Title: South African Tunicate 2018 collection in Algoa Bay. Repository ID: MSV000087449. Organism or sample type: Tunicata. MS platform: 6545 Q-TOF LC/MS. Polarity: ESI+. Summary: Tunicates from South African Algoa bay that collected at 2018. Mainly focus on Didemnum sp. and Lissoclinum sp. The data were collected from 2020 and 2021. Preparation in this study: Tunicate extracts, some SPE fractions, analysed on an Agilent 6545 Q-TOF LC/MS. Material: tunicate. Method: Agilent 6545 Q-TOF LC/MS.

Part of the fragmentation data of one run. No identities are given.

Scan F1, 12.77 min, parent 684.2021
Strong	221.084,355.072,356.070,429.088,430.089,431.087
Medium	73.045,147.067,222.086,281.049,326.965,341.019,342.015,432.084,684.198
Weak	148.068,177.112,224.061,282.049,283.260,284.264,295.108,296.099,309.273,429.228,429.897,446.116,490.057

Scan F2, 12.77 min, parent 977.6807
Strong	941.704,977.678
Medium	71.085,336.217,629.474,942.704,943.705
Weak	117.072,137.131,215.790,255.156,335.221,349.299,351.210,431.202,485.282,629.745,630.495,653.621,665.447,667.451,685.471,697.461,721.437,723.439,802.594,925.694,951.660

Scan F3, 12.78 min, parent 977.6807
Strong	977.679
Medium	941.702
Weak	449.243,469.293,629.468,858.600,911.600,928.728,942.685,961.653,975.583

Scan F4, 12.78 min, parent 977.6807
Strong	941.707,942.706,977.679
Medium	95.084,107.086,217.157,335.217,336.218,506.350,668.449,685.455,943.718
Weak	57.034,57.069,629.470,630.483,665.456,667.441,686.455,721.435,723.450,813.611,829.637,941.376,942.345,943.466,944.712

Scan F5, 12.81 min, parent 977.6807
Strong	941.704,942.709,977.681
Medium	335.218,371.211,431.195,721.442,858.614,927.183
Weak	111.108,155.108,177.113,301.156,317.208,336.220,339.195,375.252,385.227,629.479,630.486,632.460,697.550,799.629,829.615,830.577,877.639,943.707,944.703

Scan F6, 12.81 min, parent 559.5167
Strong	559.517
Weak	275.141

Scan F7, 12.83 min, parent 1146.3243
Strong	73.046,147.064,266.999,281.050,341.017,355.070,356.070
Medium	74.047,189.019,221.085,223.062,265.020,267.999,282.053,283.046,326.969,342.018,343.017,357.069,403.975,416.040
Weak	207.035,222.083,250.962,340.043,345.007,415.035,430.086

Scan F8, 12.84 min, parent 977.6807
Strong	977.682
Medium	183.118,595.460,941.703
Weak	189.128,325.235,619.400,619.445,630.478,649.492,693.463,940.670,942.707,962.710,970.088,970.545

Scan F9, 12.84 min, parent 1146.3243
Strong	355.070,371.102,372.102,429.089,445.117
Medium	281.049,282.046,297.082,298.077,356.071,373.097,430.087,431.085,446.124,503.104,504.108,505.106,519.136,577.133,651.138,801.167,889.223,1098.272,1113.282,1114.281,1146.317
Weak	873.186,1112.289

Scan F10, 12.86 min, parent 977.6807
Strong	977.681
Medium	941.694
Weak	275.161,435.304,561.519,562.524,873.676,920.762,924.684,942.728,960.728,963.497,974.140

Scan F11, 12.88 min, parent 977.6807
Strong	977.680
Medium	941.705
Weak	335.218,592.576,662.451,685.462,686.464,872.649,885.642,886.675,941.975,942.696,943.442,959.640,961.721,963.650,963.723,966.175

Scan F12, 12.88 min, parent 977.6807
Strong	941.708,942.705,977.678
Medium	149.135,228.130,291.208,335.216,386.203,629.468,630.479,667.486,943.715
Weak	89.896,338.254,371.195,507.364,629.815,647.480,664.456,685.454,721.434,812.549,830.617,858.632,943.443,944.696,959.693

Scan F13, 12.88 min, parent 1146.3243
Strong	281.049,355.069,371.103,372.099,429.089,445.119,503.108
Medium	221.083,222.084,223.064,266.997,339.039,343.019,356.067,357.071,373.098,430.087,431.087,446.122,447.114,504.109,519.131,520.140,521.134,875.184,1112.278,1113.283,1146.331

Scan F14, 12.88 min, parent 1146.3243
Strong	281.050,341.016,355.069,429.090
Medium	73.045,147.065,221.085,223.060,266.996,282.050,283.049,342.017,356.067,357.065,371.100,372.101,373.102,430.086,431.091,445.121,446.117
Weak	222.088,295.103,358.062,415.038,417.033,447.121,506.107

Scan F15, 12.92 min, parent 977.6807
Strong	977.679
Weak	311.221,437.241,629.467,630.476,685.454,795.611,919.675,929.650,941.694,942.718,963.745,975.937

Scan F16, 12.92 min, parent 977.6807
Strong	941.707,942.711,977.680
Medium	83.083,335.217,336.224,573.369,629.471,630.476,813.585,941.894
Weak	73.010,277.212,301.168,323.185,577.298,675.488,685.454,686.473,889.741,923.692,924.680,943.718,944.703,949.615

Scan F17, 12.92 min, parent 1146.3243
Strong	355.068,356.069,371.101,372.101,429.091,445.121,447.118,503.105,504.108
Medium	58.023,149.043,281.052,282.048,297.085,341.016,347.245,373.097,430.092,448.117,505.102,519.136,521.145,577.124,651.144,1111.289,1114.294,1146.329
Weak	1097.262

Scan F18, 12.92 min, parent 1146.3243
Strong	281.049,355.070,356.069,371.100
Medium	73.047,147.065,221.084,282.050,341.017,357.066,372.098,373.099,429.088,430.086,431.084,445.122
Weak	148.064,223.063,266.997,268.999,343.014,355.013,358.061,374.106,415.035,432.081,446.120,1074.828

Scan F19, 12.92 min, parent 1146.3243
Strong	73.047,267.000,281.051,341.017,355.069,356.070
Medium	75.042,147.066,207.031,221.084,223.061,268.994,342.018,343.017,357.067
Weak	74.050,148.067,267.998,282.052,283.047,284.045,325.985,326.962,358.066,416.041,417.030,475.002,565.397

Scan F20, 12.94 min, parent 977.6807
Strong	977.680
Weak	277.216,295.222,630.478,773.594,825.659,941.700,942.689

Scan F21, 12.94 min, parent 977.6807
Strong	941.701,977.681
Medium	269.275,677.394,775.512,942.708
Weak	222.918,336.224,378.274,521.443,629.468,631.472,685.463,690.431,707.507,739.549,794.582,841.441,869.423,923.681,924.685,937.730,941.640,943.721,959.628,962.699

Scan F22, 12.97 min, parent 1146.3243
Strong	281.047,355.071,356.067,371.098,429.091
Medium	73.046,147.065,221.084,223.072,282.051,341.018,342.017,357.076,372.103,373.096,430.092,445.123
Weak	222.087,267.004,297.081,343.013,358.066,371.166,373.305,431.082,564.073,717.361,949.719

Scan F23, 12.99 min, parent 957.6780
Strong	957.680
Weak	160.078,173.086,247.105,258.223,306.255,339.328,351.190,377.231,628.421,701.452,715.471,799.605,928.738

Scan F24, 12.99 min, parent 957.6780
Strong	71.085,96.088,111.114,117.072,134.104,477.285,487.450,957.672
Medium	209.153,387.209,655.458,656.400,823.452,925.697
Weak	267.144,894.613

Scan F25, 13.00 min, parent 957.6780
Strong	957.677
Weak	509.452

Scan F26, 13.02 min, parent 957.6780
Strong	957.679
Weak	201.160,378.267,423.300,941.320

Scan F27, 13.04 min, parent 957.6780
Strong	957.677
Weak	100.075,301.139,615.457,650.003,655.520,701.440,703.441

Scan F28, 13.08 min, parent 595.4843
Strong	71.085,175.015,301.155,302.157
Medium	113.129,228.237,315.173,357.238
Weak	317.170,456.331,556.446,582.471

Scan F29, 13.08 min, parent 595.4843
Strong	57.070,79.045,81.069,93.068
Medium	317.309
Weak	93.105

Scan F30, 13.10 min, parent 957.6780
Strong	957.685
Medium	273.183,414.377
Weak	62.894,70.062,71.086,111.116,125.097,199.208,265.252,405.344,458.323,467.199,526.214,601.517,673.484,702.425,717.556,773.512,817.837,823.665,942.775,943.733

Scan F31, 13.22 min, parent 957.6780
Strong	957.678
Weak	947.182

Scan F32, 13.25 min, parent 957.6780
Strong	957.679
Weak	674.466

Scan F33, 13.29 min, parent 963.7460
Strong	963.746
Medium	278.219,351.253,367.279,613.480,649.518
Weak	355.283,591.529,600.511,611.457,631.508,635.523,691.501,780.618,854.676,872.659,927.648

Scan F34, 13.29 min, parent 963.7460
Strong	963.742
Medium	87.041,99.115,123.080,245.223,281.247,286.107,307.042,353.237,506.437,521.387,577.984,631.484,634.341,693.511,918.653,946.680
Weak	295.228,327.159,340.340,599.504,647.466,648.961,683.518,920.708

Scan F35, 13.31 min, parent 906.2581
Strong	73.046,147.065,207.031,221.082,222.086,267.000,281.052,341.017,355.070,356.073,429.090,430.092
Medium	209.029,223.082,283.046,296.100,326.960,342.020,343.016,357.067,391.254,400.982,415.036,417.040,431.082,628.247,835.442
Weak	631.247

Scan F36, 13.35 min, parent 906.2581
Strong	221.085,355.070,429.086,430.088,906.255
Medium	73.047,281.053,295.104,341.017,356.071,357.063,431.036,431.087,432.080,504.103,653.125
Weak	207.034,222.082,267.007,272.204,369.116,503.110,562.499,567.227,578.123,613.475,652.137,855.737

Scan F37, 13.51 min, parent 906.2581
Strong	355.069,429.087,430.088,906.257
Medium	221.083,281.053,295.099,356.066,357.064,431.084,503.107
Weak	73.046,207.028,222.088,223.082,268.214,282.047,283.056,325.103,341.007,369.068,369.122,415.043,432.082,433.086,504.110,578.126,875.207

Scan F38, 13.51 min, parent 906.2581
Strong	147.065,207.032,221.083,281.050,341.016,355.070,429.088
Medium	73.046,148.067,161.132,208.039,223.062,223.080,266.998,268.998,282.048,342.020,343.012,356.072,357.070,358.066,415.040,430.086
Weak	283.060,295.104,315.192,344.018,416.040

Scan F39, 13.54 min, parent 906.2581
Strong	355.069,429.088,906.258
Medium	207.033,221.086,281.049,295.103,298.096,341.020,356.069,357.066,371.101,428.379,430.087,431.090,503.113,504.104,892.222
Weak	147.064,259.240,282.056,296.104,367.138,369.125,428.831,505.099,520.145,860.641

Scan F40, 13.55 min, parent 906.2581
Strong	221.084,341.018,342.018,355.069,356.071,429.091
Medium	73.046,74.048,147.066,188.118,207.032,208.030,222.084,267.002,267.997,281.050,282.050,283.046,295.104,343.015,357.064,366.166,400.983,415.034,416.033,430.092,476.015
Weak	649.499

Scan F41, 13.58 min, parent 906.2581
Strong	355.072,356.068,357.068,369.117,429.090,430.085,431.085,906.255
Medium	127.146,221.085,225.040,281.052,295.104,341.016,347.144,415.028,432.091,433.088,503.104,504.101,651.143,874.190
Weak	282.051,312.232,371.110,445.132,581.449,874.678

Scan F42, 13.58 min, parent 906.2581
Strong	73.047,207.030,221.085,281.052,341.017,355.069,356.069,429.090
Medium	101.059,141.091,147.065,148.064,222.086,223.083,267.000,283.045,284.268,295.223,296.104,342.018,343.017,357.070,358.066,415.037,417.034,430.085,489.062
Weak	208.034

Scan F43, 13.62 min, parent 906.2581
Strong	73.046,355.070,429.090,906.263
Medium	148.064,221.083,222.079,281.051,296.105,341.013,356.071,371.105,415.030,430.086,431.086,443.138,577.114,635.138,694.685
Weak	223.081,283.046,326.966,402.979,490.047,503.102,504.116,505.107,664.060

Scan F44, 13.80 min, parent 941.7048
Strong	941.708
Medium	313.269,589.478,606.467,643.457
Weak	607.490,612.499,615.501,629.470,631.499,649.493,669.517,685.463,705.680,805.670,906.715

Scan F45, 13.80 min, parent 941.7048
Strong	941.705
Medium	335.213,349.198,535.470,604.536
Weak	117.091,133.104,157.102,223.092,232.142,321.236,343.211,598.981,629.475,638.478,665.190,685.456,690.513,790.575,841.590

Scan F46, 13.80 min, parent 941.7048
Strong	349.196,685.460,941.708
Medium	83.087,97.101,107.047,112.047,141.126,149.131,294.166,321.154,331.186,350.203,351.195,593.515,615.493,616.483,643.463,644.460,686.467,855.618
Weak	211.113,614.542,615.430,628.507,657.521,687.475,715.471

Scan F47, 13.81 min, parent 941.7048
Strong	941.704
Weak	142.825,300.204,501.334,504.265,593.511,607.550,630.495,643.452,685.463,747.091,828.896,841.580,854.604,884.672

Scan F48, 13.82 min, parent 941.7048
Strong	941.705
Medium	57.034,81.072,349.196,685.458
Weak	201.164,269.172,317.250,350.201,375.232,503.319,605.441,607.491,614.473,615.413,615.499,616.492,626.421,630.477,643.449,644.949,676.034,686.464,687.478,716.457

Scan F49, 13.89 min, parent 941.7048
Strong	941.703
Weak	123.078,149.095,247.239,285.241,313.270,349.195,408.351,591.487,608.484,612.522,681.457,799.664,872.310,908.025,927.723

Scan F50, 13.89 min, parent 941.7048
Strong	349.198,941.703
Medium	643.467
Weak	71.048,74.095,83.086,139.914,165.125,169.121,266.196,302.313,333.237,343.218,367.224,437.198,491.329,570.472,607.425,632.470,643.414,660.458,685.482,743.562,870.719

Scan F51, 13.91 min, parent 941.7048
Strong	941.704
Medium	99.079,642.371,643.451,685.454
Weak	145.098,211.147,219.224,293.224,349.194,365.208,608.495,609.093,644.457,668.421,688.478,766.617,877.500
